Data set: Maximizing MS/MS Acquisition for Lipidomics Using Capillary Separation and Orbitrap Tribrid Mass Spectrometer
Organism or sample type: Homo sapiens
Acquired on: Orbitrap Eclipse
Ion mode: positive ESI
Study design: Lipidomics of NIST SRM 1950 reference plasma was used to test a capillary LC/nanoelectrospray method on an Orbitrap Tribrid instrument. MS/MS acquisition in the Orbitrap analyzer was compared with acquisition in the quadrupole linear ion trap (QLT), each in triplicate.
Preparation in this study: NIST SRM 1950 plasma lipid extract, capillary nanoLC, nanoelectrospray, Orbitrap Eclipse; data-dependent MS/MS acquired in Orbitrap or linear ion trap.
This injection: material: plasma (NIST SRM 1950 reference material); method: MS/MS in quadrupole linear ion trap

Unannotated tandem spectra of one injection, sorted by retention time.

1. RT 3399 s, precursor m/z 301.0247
"mz","abundance"
"56.9831","404"
"57.9841","294"
"85.0880","275"
"95.0980","654"
"98.9841","360"
"108.9930","217"
"113.0630","1000"
"133.0380","204"
"163.1510","384"
"171.0441","261"
"173.0950","254"
"175.0840","181"
"201.1941","545"
"212.9030","386"
"216.0100","242"
"218.9421","254"
"241.2991","419"
"241.9550","189"
"254.9481","279"
"259.9101","420"
"282.9680","653"
"284.8961","302"

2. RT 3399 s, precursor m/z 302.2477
"mz","abundance"
"54.9040","72"
"71.0521","42"
"80.9240","43"
"99.0431","1000"
"102.0691","161"
"123.1150","58"
"141.0240","55"
"202.1900","73"
"213.0521","94"

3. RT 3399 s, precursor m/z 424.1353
"mz","abundance"
"99.0710","1000"
"206.9810","54"
"216.1551","45"
"226.8351","41"
"277.1931","48"
"322.3641","44"
"335.9670","60"
"352.1410","112"

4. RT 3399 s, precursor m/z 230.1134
"mz","abundance"
"56.9650","199"
"58.0080","144"
"69.0550","270"
"69.9980","175"
"90.9630","171"
"98.0660","124"
"100.0061","1000"
"101.0070","620"
"114.0300","225"
"115.1180","214"
"124.1000","123"
"140.9830","124"
"142.1740","126"
"147.8660","141"
"152.9130","143"
"155.9570","389"
"170.1740","171"
"174.0831","174"
"183.9150","294"
"184.2220","224"
"193.8201","155"
"201.9541","269"

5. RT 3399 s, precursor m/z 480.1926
"mz","abundance"
"149.0761","410"
"149.9161","244"
"221.0080","362"
"223.1440","1000"
"225.0050","390"
"227.1340","748"
"229.0890","305"
"240.9480","547"
"241.2921","257"
"242.0191","430"
"242.8320","259"
"283.0150","358"
"284.9330","297"
"297.0121","913"
"298.9160","245"
"300.9530","692"
"301.2710","307"
"301.8931","312"
"303.1771","418"
"335.3560","240"
"373.0860","661"
"462.0531","250"

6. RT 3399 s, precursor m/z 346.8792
"mz","abundance"
"91.0690","285"
"98.9130","228"
"172.1360","513"
"179.9140","311"
"188.1210","247"
"206.1790","235"
"211.1061","268"
"217.1541","324"
"224.0540","346"
"227.2020","352"
"229.0500","318"
"240.9450","232"
"246.8980","462"
"255.2470","246"
"257.7111","401"
"284.8320","348"
"286.8480","244"
"287.3330","238"
"290.8490","474"
"302.7370","257"
"311.1891","1000"
"329.3461","628"

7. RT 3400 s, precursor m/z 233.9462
"mz","abundance"
"54.9240","168"
"56.8960","48"
"71.0291","52"
"83.0130","166"
"88.9340","52"
"92.9730","48"
"99.0120","86"
"101.0601","68"
"110.9901","261"
"129.1160","363"
"147.0051","145"
"149.8981","44"
"154.9710","643"
"173.0810","1000"
"178.2100","52"
"199.0700","69"
"216.1330","77"
"217.1411","810"

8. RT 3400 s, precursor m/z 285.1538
"mz","abundance"
"54.9361","130"
"56.9401","216"
"68.9981","104"
"71.1050","144"
"88.1000","249"
"88.9491","151"
"95.0971","126"
"98.9680","375"
"112.0210","129"
"132.0050","135"
"142.0331","321"
"143.0531","250"
"144.0191","315"
"159.9250","1000"
"170.0061","189"
"171.9231","161"
"214.0301","158"
"216.0511","531"
"233.9290","166"
"243.9731","249"
"268.8831","346"
"270.9351","118"

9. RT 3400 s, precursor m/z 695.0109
"mz","abundance"
"223.9350","156"
"283.0050","186"
"288.2220","169"
"358.8660","229"
"387.6731","133"
"402.9231","147"
"455.0170","194"
"459.0430","120"
"470.7921","329"
"484.8921","109"
"512.7800","364"
"527.5861","125"
"527.9200","260"
"530.9310","310"
"532.1240","109"
"554.0721","108"
"555.0231","1000"
"572.1770","110"
"578.3800","146"
"586.9930","638"
"602.3071","173"
"650.8041","127"

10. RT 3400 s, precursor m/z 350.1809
"mz","abundance"
"57.0241","119"
"99.0860","354"
"101.1190","120"
"113.0430","170"
"132.9761","261"
"147.0010","198"
"147.8790","139"
"169.1550","121"
"170.9640","368"
"202.0330","151"
"206.1430","243"
"209.2550","117"
"218.0220","146"
"234.1260","136"
"290.1530","225"
"293.9650","252"
"294.3580","237"
"304.1390","171"
"308.0001","145"
"308.7660","114"
"332.1651","228"
"350.1770","1000"

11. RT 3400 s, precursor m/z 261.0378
"mz","abundance"
"57.0100","127"
"81.0260","88"
"95.0610","88"
"109.1060","125"
"114.1181","99"
"137.1471","136"
"144.9581","553"
"149.0890","94"
"160.8710","370"
"161.9100","339"
"162.9590","1000"
"170.9070","101"
"171.8711","124"
"172.9930","126"
"175.1280","103"
"178.8991","90"
"207.1061","92"
"215.0311","85"
"216.9530","576"
"218.0210","326"
"219.0220","737"
"245.0400","317"

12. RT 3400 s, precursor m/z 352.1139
"mz","abundance"
"99.0001","1000"
"229.0340","126"

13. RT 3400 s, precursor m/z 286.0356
"mz","abundance"
"54.8960","249"
"57.0251","200"
"62.9920","156"
"69.0650","249"
"81.0590","103"
"95.0870","149"
"99.1150","1000"
"111.1431","469"
"113.8660","106"
"116.9700","102"
"124.9671","105"
"160.8020","193"
"161.8981","772"
"162.8660","236"
"171.8621","131"
"173.8711","121"
"213.1500","104"
"216.0750","101"
"217.9541","434"
"229.0160","120"
"269.0420","297"
"271.0560","153"

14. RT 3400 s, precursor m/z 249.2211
"mz","abundance"
"57.0170","420"
"58.9610","257"
"69.0100","107"
"81.0920","130"
"82.9680","145"
"85.9770","106"
"95.0020","161"
"107.0370","104"
"115.0210","111"
"119.0070","208"
"121.1191","224"
"133.0310","174"
"137.0240","288"
"147.0140","110"
"148.9660","170"
"161.0800","889"
"162.9210","172"
"175.0581","115"
"189.0160","264"
"193.1220","1000"
"207.1231","107"
"231.0780","333"

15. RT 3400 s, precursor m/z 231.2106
"mz","abundance"
"55.0060","491"
"56.8910","490"
"68.9081","346"
"74.9760","295"
"95.0760","500"
"100.1300","380"
"101.1101","347"
"105.0640","338"
"109.0530","464"
"111.0540","682"
"120.9990","332"
"129.0180","408"
"133.1001","332"
"135.0830","544"
"147.0270","651"
"157.0240","348"
"160.8340","1000"
"161.1880","307"
"170.9980","328"
"174.9950","532"
"189.1100","510"
"203.1760","512"

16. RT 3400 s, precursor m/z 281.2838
"mz","abundance"
"56.9611","306"
"69.0691","163"
"73.0370","412"
"81.0280","182"
"83.0360","114"
"91.1280","277"
"95.0911","155"
"97.1131","176"
"111.0690","123"
"123.0220","111"
"134.9510","100"
"137.1510","129"
"146.9341","92"
"149.0711","105"
"149.9360","116"
"150.9561","212"
"221.0881","184"
"229.0230","121"
"238.9321","101"
"263.1270","263"
"265.0520","585"
"266.9580","1000"

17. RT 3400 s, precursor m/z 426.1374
"mz","abundance"
"86.9180","42"
"99.0191","81"
"101.0520","207"
"142.0110","64"
"219.1541","42"
"225.1560","73"
"228.9241","1000"
"271.0150","751"
"282.2281","97"
"291.8880","56"
"330.7070","44"
"331.8350","137"
"349.0210","259"
"349.8820","46"
"354.8070","46"
"355.8300","111"
"356.1760","53"
"383.6540","131"
"406.2480","60"
"409.2140","68"

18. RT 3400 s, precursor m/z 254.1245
"mz","abundance"
"56.9150","90"
"85.0021","67"
"95.0480","1000"
"97.0781","100"
"98.9621","178"
"108.9890","68"
"122.1510","89"
"123.0641","69"
"124.9180","123"
"140.1541","138"
"141.0811","120"
"160.9250","81"
"195.1340","122"
"197.1840","157"
"198.1171","143"
"200.1410","71"
"208.0670","59"
"209.1260","268"
"209.9670","103"
"212.0570","62"
"217.9750","72"
"229.9741","64"

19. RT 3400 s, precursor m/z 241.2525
"mz","abundance"
"54.9460","596"
"56.9471","901"
"68.9211","585"
"70.9890","330"
"73.0190","574"
"82.9840","570"
"85.0380","447"
"95.0241","403"
"97.0570","458"
"105.0420","632"
"109.1430","773"
"111.0380","438"
"114.1301","442"
"121.1370","332"
"135.0941","421"
"139.0310","382"
"184.1530","557"
"185.0670","568"
"195.2130","275"
"196.9731","427"
"205.0201","267"
"223.0641","1000"

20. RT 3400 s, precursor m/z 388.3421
"mz","abundance"
"56.9330","154"
"71.0300","201"
"73.0811","101"
"91.0410","87"
"100.9581","223"
"111.0741","580"
"129.0660","1000"
"147.0500","560"
"150.0640","68"
"169.0320","57"
"225.9170","98"
"226.8020","72"
"227.1500","108"
"228.1061","73"
"241.0310","95"
"242.0170","49"
"246.9220","86"
"284.9640","85"
"302.0431","61"
"354.9590","177"
"370.0490","50"
"371.2090","61"

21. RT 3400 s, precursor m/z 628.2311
"mz","abundance"
"72.9760","561"
"166.9400","548"
"221.1071","780"
"222.0410","671"
"222.9300","580"
"225.0100","1000"
"226.1611","610"
"227.1851","958"
"239.1121","818"
"240.0500","632"
"241.0360","956"
"243.0441","747"
"297.0480","917"
"298.1490","400"
"298.9640","789"
"301.2150","347"
"301.9091","770"
"315.1240","343"
"355.0530","659"
"371.1470","824"
"568.2300","419"
"592.9610","392"

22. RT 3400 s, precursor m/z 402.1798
"mz","abundance"
"56.9520","517"
"71.0710","1000"
"99.1281","306"
"148.9350","948"
"150.9790","494"
"169.0780","523"
"222.0361","374"
"224.1261","314"
"225.2690","294"
"225.9320","461"
"227.0331","938"
"227.9980","361"
"229.9720","365"
"239.9100","690"
"241.0391","475"
"242.0530","549"
"297.0060","726"
"297.9010","506"
"298.2260","615"
"300.9960","338"
"301.9181","448"
"387.0851","475"

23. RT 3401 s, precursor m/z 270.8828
"mz","abundance"
"54.9171","354"
"57.0230","248"
"81.0691","185"
"88.0901","321"
"109.0360","300"
"122.9520","532"
"133.0680","333"
"142.0600","1000"
"147.0700","167"
"170.9581","178"
"180.8100","171"
"197.0410","442"
"198.8340","426"
"199.8720","182"
"201.1081","178"
"209.7920","291"
"211.0790","181"
"215.1211","219"
"225.0141","224"
"226.1001","248"
"229.0520","761"
"253.0990","188"

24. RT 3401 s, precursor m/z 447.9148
"mz","abundance"
"75.0001","94"
"90.9600","314"
"98.9760","1000"
"149.1220","91"
"150.0511","92"
"164.0630","70"
"166.8670","140"
"168.8691","86"
"173.1020","88"
"208.9760","471"
"210.8751","394"
"223.2111","81"
"228.9691","71"
"240.0111","75"
"247.9810","157"
"321.0041","240"
"327.9400","120"
"360.1770","255"
"360.9200","153"
"361.2300","80"
"362.0530","837"
"393.8100","84"

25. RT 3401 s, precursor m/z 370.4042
"mz","abundance"
"57.0150","48"
"73.0060","93"
"149.0310","792"
"150.1170","477"
"167.0240","637"
"167.9750","409"
"225.0021","63"
"281.0180","61"
"282.0010","235"
"283.8751","44"
"299.0570","406"
"300.0100","1000"
"328.0630","224"
"356.9810","93"

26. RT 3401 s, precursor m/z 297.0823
"mz","abundance"
"54.8920","134"
"56.9720","313"
"71.0471","216"
"72.9180","222"
"74.0590","136"
"74.9711","140"
"81.1141","189"
"85.0850","129"
"87.0790","216"
"90.8850","266"
"92.0520","212"
"93.1270","238"
"99.1170","190"
"137.9741","129"
"138.9551","185"
"182.0180","177"
"225.9970","655"
"227.1140","213"
"228.0201","1000"
"229.9131","137"
"268.0540","161"
"284.0480","223"

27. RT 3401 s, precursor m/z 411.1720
"mz","abundance"
"95.0960","118"
"111.0861","110"
"123.0070","296"
"143.0230","120"
"148.8810","114"
"171.9061","108"
"176.8650","99"
"230.9180","199"
"239.8490","101"
"241.1060","302"
"243.7941","217"
"244.9590","476"
"263.0381","426"
"316.9621","163"
"327.0041","1000"
"329.9720","113"
"334.8990","119"
"351.1360","121"
"368.9380","195"
"369.3690","548"
"382.9150","144"
"392.8810","182"

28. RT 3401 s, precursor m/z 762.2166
"mz","abundance"
"92.9240","51"
"123.1480","50"
"149.0851","96"
"184.0910","1000"
"185.0921","182"
"186.1950","52"
"231.1400","75"
"285.7460","72"
"300.1340","74"
"300.8820","74"
"340.8090","59"
"356.2861","60"
"357.0140","57"
"421.3000","76"
"430.8230","77"
"483.1880","71"
"486.0650","55"
"506.2160","55"
"510.3751","70"
"625.1670","59"
"673.6190","73"
"711.3400","104"

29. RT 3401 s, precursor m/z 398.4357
"mz","abundance"
"56.9271","658"
"58.9350","551"
"69.9870","219"
"71.0080","326"
"86.9101","142"
"103.1370","136"
"125.0150","94"
"151.9031","112"
"196.0050","118"
"253.1450","110"
"269.8801","103"
"281.2220","111"
"303.7220","94"
"311.2540","91"
"331.3641","123"
"349.4130","91"
"354.3430","118"
"354.8340","581"
"356.1250","287"
"356.6880","1000"
"357.1090","159"
"384.1971","166"

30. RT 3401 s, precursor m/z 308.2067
"mz","abundance"
"57.0041","172"
"58.9450","192"
"69.0021","63"
"81.0441","51"
"88.9850","49"
"90.9710","88"
"95.0450","61"
"99.0710","111"
"101.0550","1000"
"109.0470","85"
"114.9360","48"
"121.0020","85"
"122.1270","78"
"135.0720","78"
"156.9751","61"
"162.8410","116"
"163.8880","64"
"170.9770","158"
"210.0510","51"
"222.1800","76"
"247.7760","84"
"291.2401","59"

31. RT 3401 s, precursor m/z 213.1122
"mz","abundance"
"55.0101","542"
"56.9780","780"
"69.0041","1000"
"83.0320","257"
"85.0571","301"
"94.9550","235"
"97.0461","449"
"99.0300","516"
"108.9760","236"
"111.0140","395"
"121.1570","292"
"123.1200","176"
"125.9880","197"
"135.0020","192"
"139.0351","199"
"141.0271","373"
"152.9810","299"
"155.9990","162"
"157.1000","427"
"166.9990","193"
"185.1540","428"
"195.0420","179"

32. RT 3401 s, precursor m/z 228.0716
"mz","abundance"
"42.9800","59"
"54.9841","1000"
"55.9351","432"
"56.9510","290"
"59.9441","263"
"69.0390","103"
"70.9830","121"
"73.0750","169"
"81.0300","92"
"82.9980","293"
"83.9921","382"
"85.0710","62"
"88.0201","279"
"94.9930","155"
"97.0131","58"
"100.0271","68"
"109.1481","119"
"161.9630","70"
"167.9911","90"
"186.1181","93"
"200.0650","391"
"218.0810","199"

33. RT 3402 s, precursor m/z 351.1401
"mz","abundance"
"54.9751","79"
"56.9770","210"
"58.9641","98"
"82.9891","112"
"101.1140","1000"
"111.0810","84"
"121.0130","144"
"123.1510","99"
"177.0110","81"
"179.1540","64"
"192.9651","64"
"202.1441","273"
"207.9180","74"
"227.9880","510"
"228.2901","382"
"230.9700","117"
"250.7941","81"
"271.9100","72"
"291.1821","130"
"302.3510","105"
"309.1440","136"
"333.3610","64"

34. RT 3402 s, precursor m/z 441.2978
"mz","abundance"
"98.9471","1000"
"102.0351","57"
"265.2270","55"
"352.0450","400"

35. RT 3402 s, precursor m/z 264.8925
"mz","abundance"
"54.9400","263"
"56.9660","1000"
"58.9540","295"
"69.0601","434"
"80.9470","263"
"107.0770","327"
"109.0430","469"
"120.9980","468"
"134.9520","315"
"145.0090","426"
"148.9170","512"
"162.8370","458"
"177.0180","280"
"178.9820","308"
"181.0150","442"
"183.2100","263"
"201.1130","315"
"205.0791","673"
"219.0910","553"
"221.0520","295"
"229.1720","310"
"247.1610","445"

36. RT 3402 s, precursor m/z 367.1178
"mz","abundance"
"58.9920","501"
"68.9921","82"
"84.9091","284"
"96.9480","108"
"110.9950","156"
"116.9460","81"
"123.1080","113"
"197.1500","1000"
"202.1430","79"
"211.1710","108"
"226.2160","283"
"244.0240","359"
"250.0931","88"
"251.0430","75"
"267.2630","82"
"269.1781","108"
"284.9650","85"
"297.3220","80"
"304.8161","78"
"307.2021","168"
"331.1820","82"
"338.9071","155"

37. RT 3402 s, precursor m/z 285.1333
"mz","abundance"
"57.0460","458"
"62.9501","252"
"68.9960","168"
"81.0491","97"
"85.0480","125"
"99.0061","272"
"111.9970","123"
"124.9601","124"
"131.9420","110"
"143.0220","105"
"160.0500","1000"
"160.9881","207"
"161.9830","112"
"169.9900","180"
"172.0530","117"
"183.0401","97"
"216.0020","706"
"233.9200","162"
"243.0390","123"
"267.2081","123"
"268.9791","783"
"270.7850","157"

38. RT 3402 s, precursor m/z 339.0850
"mz","abundance"
"56.9061","1000"
"68.9920","726"
"71.0260","736"
"73.0110","342"
"85.0340","665"
"94.9610","424"
"97.0571","963"
"100.9990","300"
"111.1360","426"
"135.1681","237"
"136.8860","342"
"148.8580","268"
"171.1470","278"
"172.8831","254"
"197.0990","269"
"201.8430","264"
"219.1070","283"
"223.0100","278"
"236.7961","308"
"246.9461","231"
"297.0561","257"
"311.1050","278"

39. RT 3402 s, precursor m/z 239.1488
"mz","abundance"
"56.9890","228"
"59.0320","223"
"69.0321","176"
"81.0520","216"
"82.9470","152"
"93.0490","170"
"95.0390","384"
"104.9051","184"
"107.0181","145"
"109.0930","307"
"121.0900","181"
"122.9800","171"
"137.0490","171"
"140.9921","164"
"149.0951","134"
"158.9970","135"
"181.0210","130"
"195.1400","118"
"201.1320","196"
"218.9971","136"
"219.9490","152"
"237.1030","1000"

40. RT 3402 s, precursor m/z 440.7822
"mz","abundance"
"99.0480","1000"
"331.8520","42"
"352.0840","358"
"356.4230","52"
"356.7991","193"
"370.7750","381"

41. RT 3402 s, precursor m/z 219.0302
"mz","abundance"
"77.0090","153"
"95.0480","1000"
"105.0431","148"
"140.9621","333"
"161.1290","57"

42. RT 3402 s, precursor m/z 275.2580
"mz","abundance"
"44.9051","262"
"54.8990","225"
"56.9840","330"
"68.9860","193"
"71.0170","159"
"81.0560","266"
"89.0660","270"
"105.0090","1000"
"107.0740","391"
"109.0810","280"
"123.1030","154"
"135.1721","455"
"147.1460","226"
"149.0790","298"
"172.9941","253"
"174.8171","158"
"187.0520","181"
"197.0501","176"
"201.1190","287"
"219.1270","162"
"229.1980","192"
"257.0601","380"

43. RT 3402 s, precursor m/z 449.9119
"mz","abundance"
"84.0140","88"
"99.0310","1000"
"208.9540","639"
"210.8890","698"
"227.9730","90"
"269.0760","72"
"284.9540","157"
"320.8660","272"
"321.2300","68"
"322.9920","360"
"325.2050","81"
"348.0010","126"
"354.9000","288"
"360.8640","74"
"361.7771","102"
"362.7900","91"
"363.7030","67"
"389.6640","62"
"407.9741","78"
"422.8330","67"
"431.2080","64"
"432.8670","157"

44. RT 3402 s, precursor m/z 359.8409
"mz","abundance"
"73.0811","92"
"84.9651","93"
"90.8851","578"
"92.0810","76"
"99.0720","361"
"99.9780","79"
"105.0401","195"
"114.8401","136"
"162.9680","1000"
"170.1310","65"
"184.1930","67"
"211.8491","88"
"245.8640","82"
"271.0260","63"
"273.8960","90"
"277.1631","91"
"287.7130","110"
"289.3060","83"
"299.2130","92"
"307.2810","67"
"326.1700","85"
"341.8930","154"

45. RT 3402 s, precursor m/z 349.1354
"mz","abundance"
"57.0450","169"
"70.0010","42"
"70.8980","94"
"80.9180","61"
"98.9950","60"
"107.0510","51"
"119.0440","189"
"121.0360","47"
"147.0110","1000"
"158.9100","50"
"163.2090","62"
"177.0311","41"
"182.0900","40"
"198.8441","60"
"205.8620","44"
"211.2091","56"
"228.9391","220"
"231.0560","42"
"247.1360","68"
"271.0560","40"
"273.7780","50"

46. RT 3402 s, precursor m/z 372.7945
"mz","abundance"
"72.9421","445"
"74.0690","65"
"75.0430","42"
"91.0591","503"
"91.9880","48"
"93.0890","59"
"151.0271","83"
"169.0291","99"
"268.9800","103"
"269.9340","41"
"271.0251","118"
"284.9720","249"
"286.0580","83"
"287.0170","1000"
"299.0271","49"
"300.7150","44"
"301.1410","79"
"340.9380","42"
"354.9620","98"
"356.8820","303"
"357.2830","119"
"358.8000","549"

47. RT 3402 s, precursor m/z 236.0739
"mz","abundance"
"56.0040","117"
"56.9680","623"
"58.0451","191"
"58.9260","52"
"69.0160","63"
"77.0220","105"
"95.0691","577"
"100.9951","42"
"104.1230","125"
"105.0210","133"
"140.9111","593"
"179.1250","130"
"180.0940","459"
"207.8600","48"
"218.2760","42"
"219.1380","1000"

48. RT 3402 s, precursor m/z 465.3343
"mz","abundance"
"90.9260","220"
"91.9700","91"
"148.9520","81"
"150.1170","114"
"151.1481","86"
"167.9781","92"
"208.8920","102"
"224.1460","75"
"227.0991","79"
"243.9590","115"
"300.9720","117"
"325.0941","74"
"333.1310","75"
"344.2250","94"
"350.9481","88"
"359.9580","261"
"360.8841","284"
"361.3160","120"
"361.9550","1000"
"375.0870","87"
"429.9250","148"
"432.1160","435"

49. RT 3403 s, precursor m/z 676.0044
"mz","abundance"
"355.7630","331"
"370.7231","82"
"383.9391","588"
"398.6740","249"
"399.6880","345"
"424.8690","74"
"425.7550","396"
"440.5240","144"
"440.9210","250"
"457.4810","70"
"467.8320","631"
"470.8980","131"
"483.0741","158"
"491.4550","93"
"508.7110","111"
"509.1451","106"
"509.6080","206"
"510.0031","395"
"524.8530","484"
"552.0260","1000"
"640.3680","80"
"658.2220","176"

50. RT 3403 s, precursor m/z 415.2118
"mz","abundance"
"72.9130","188"
"91.0100","190"
"119.0880","1000"
"344.9700","498"

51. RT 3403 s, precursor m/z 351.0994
"mz","abundance"
"59.0560","157"
"100.9880","1000"
"102.0951","102"
"120.0011","81"
"137.0811","87"
"145.1560","76"
"171.1900","149"
"183.1151","75"
"187.1481","94"
"191.0510","75"
"203.9800","86"
"227.8250","222"
"228.1460","247"
"243.2780","76"
"246.3060","97"
"266.9770","114"
"272.9220","117"
"285.3351","72"
"308.7270","130"
"309.2210","76"
"333.2851","157"
"333.9360","102"

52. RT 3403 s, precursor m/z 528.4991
"mz","abundance"
"85.0550","80"
"88.9771","74"
"102.0921","1000"
"183.0841","41"
"184.0931","317"
"280.9290","42"
"382.7080","67"
"389.9970","44"
"402.7861","41"
"408.3130","65"
"450.1200","40"
"475.3120","42"
"510.3190","111"
"510.6790","54"

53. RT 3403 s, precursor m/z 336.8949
"mz","abundance"
"57.8970","179"
"58.8871","275"
"83.1001","164"
"109.0740","142"
"143.1480","363"
"163.0060","161"
"165.0180","164"
"174.9871","143"
"179.2301","157"
"201.1900","222"
"218.9731","192"
"224.9680","247"
"241.8691","157"
"249.3121","222"
"273.0670","142"
"276.7501","145"
"284.0040","258"
"290.8610","146"
"308.9211","1000"
"309.3491","170"
"314.1511","146"
"318.8140","187"

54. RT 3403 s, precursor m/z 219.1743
"mz","abundance"
"57.0380","50"
"72.9530","848"
"91.0530","1000"
"95.0320","66"
"137.0120","56"
"160.9431","56"
"165.0570","44"
"179.1240","52"

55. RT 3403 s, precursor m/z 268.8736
"mz","abundance"
"54.9471","377"
"57.0200","70"
"80.9900","60"
"82.9150","44"
"97.0831","47"
"99.0301","1000"
"208.0040","57"
"225.8871","45"

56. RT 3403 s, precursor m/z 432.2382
"mz","abundance"
"74.1060","268"
"90.9840","182"
"99.0571","227"
"119.0461","1000"
"135.0020","250"
"147.0830","194"
"163.9750","139"
"208.9990","141"
"211.0730","132"
"281.0341","133"
"309.9990","167"
"326.8690","117"
"343.8121","151"
"346.0391","123"
"360.2581","131"
"361.0191","165"
"361.8280","135"
"362.1711","288"
"372.1300","134"
"397.3381","122"
"414.1521","182"
"415.2701","190"

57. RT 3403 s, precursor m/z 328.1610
"mz","abundance"
"98.9921","1000"
"175.0280","125"
"176.9890","62"
"221.0990","99"
"222.0540","135"
"225.9900","48"
"239.0690","83"
"240.0350","194"

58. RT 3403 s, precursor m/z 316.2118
"mz","abundance"
"56.9840","759"
"57.9290","264"
"70.9721","629"
"81.0371","451"
"91.0491","274"
"102.1160","293"
"121.1191","275"
"122.0811","345"
"123.0960","330"
"139.0820","710"
"140.1380","697"
"149.0661","230"
"175.9581","244"
"184.9500","282"
"203.0430","440"
"204.1030","631"
"216.1570","1000"
"227.1200","566"
"228.1171","246"
"231.9740","252"
"244.0661","364"
"260.2641","266"

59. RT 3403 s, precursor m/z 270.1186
"mz","abundance"
"54.9490","337"
"56.9660","1000"
"69.0370","197"
"83.1051","161"
"88.0930","242"
"95.0550","236"
"97.9801","160"
"99.1050","938"
"109.0770","209"
"118.9121","201"
"155.0240","121"
"158.0780","711"
"168.0631","236"
"170.8921","123"
"179.8081","250"
"197.8490","211"
"198.8850","391"
"200.0461","407"
"227.8920","184"
"228.1980","295"
"233.0321","162"
"253.0081","133"

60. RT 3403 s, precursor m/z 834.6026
"mz","abundance"
"73.0610","42"
"85.9191","84"
"91.0601","111"
"155.0811","44"
"164.0100","42"
"184.1090","1000"
"187.0570","53"
"221.8560","47"
"238.9751","130"
"250.8700","49"
"284.9451","43"
"299.0730","123"
"301.1400","70"
"354.7460","48"
"355.8671","129"
"356.9350","135"
"357.3420","102"
"416.7090","53"
"569.8990","105"
"598.3360","93"
"651.6351","49"
"825.7610","82"

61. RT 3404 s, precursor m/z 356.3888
"mz","abundance"
"56.9530","231"
"71.0710","108"
"73.0571","498"
"74.0751","143"
"83.0930","60"
"85.0840","142"
"91.0160","420"
"92.1030","151"
"97.0321","55"
"113.0161","50"
"132.9220","55"
"160.8831","72"
"174.8961","108"
"179.0640","48"
"249.1801","179"
"252.9870","73"
"268.2940","49"
"270.2440","56"
"284.6980","64"
"285.1040","184"
"286.0550","1000"
"314.0860","77"

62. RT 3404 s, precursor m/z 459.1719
"mz","abundance"
"72.9510","313"
"90.9781","254"
"149.0101","713"
"149.9880","334"
"167.0531","565"
"168.0790","235"
"221.0050","667"
"222.0740","514"
"225.0711","1000"
"226.0871","671"
"226.9791","121"
"239.0250","825"
"240.0560","911"
"281.0401","123"
"281.9341","198"
"295.9590","206"
"296.2790","107"
"298.9390","325"
"299.3160","215"
"299.8720","463"
"300.2820","332"
"370.2780","196"

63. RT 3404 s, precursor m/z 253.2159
"mz","abundance"
"56.9501","599"
"58.9350","170"
"69.0321","230"
"83.0530","147"
"85.0300","188"
"89.0490","204"
"97.0601","208"
"98.9720","1000"
"109.0820","353"
"111.0780","205"
"121.1600","191"
"123.1000","349"
"141.0600","665"
"154.9641","182"
"159.0370","145"
"179.0650","339"
"193.1320","199"
"197.0710","929"
"225.1460","169"
"228.7720","203"
"229.1450","208"
"235.2470","136"
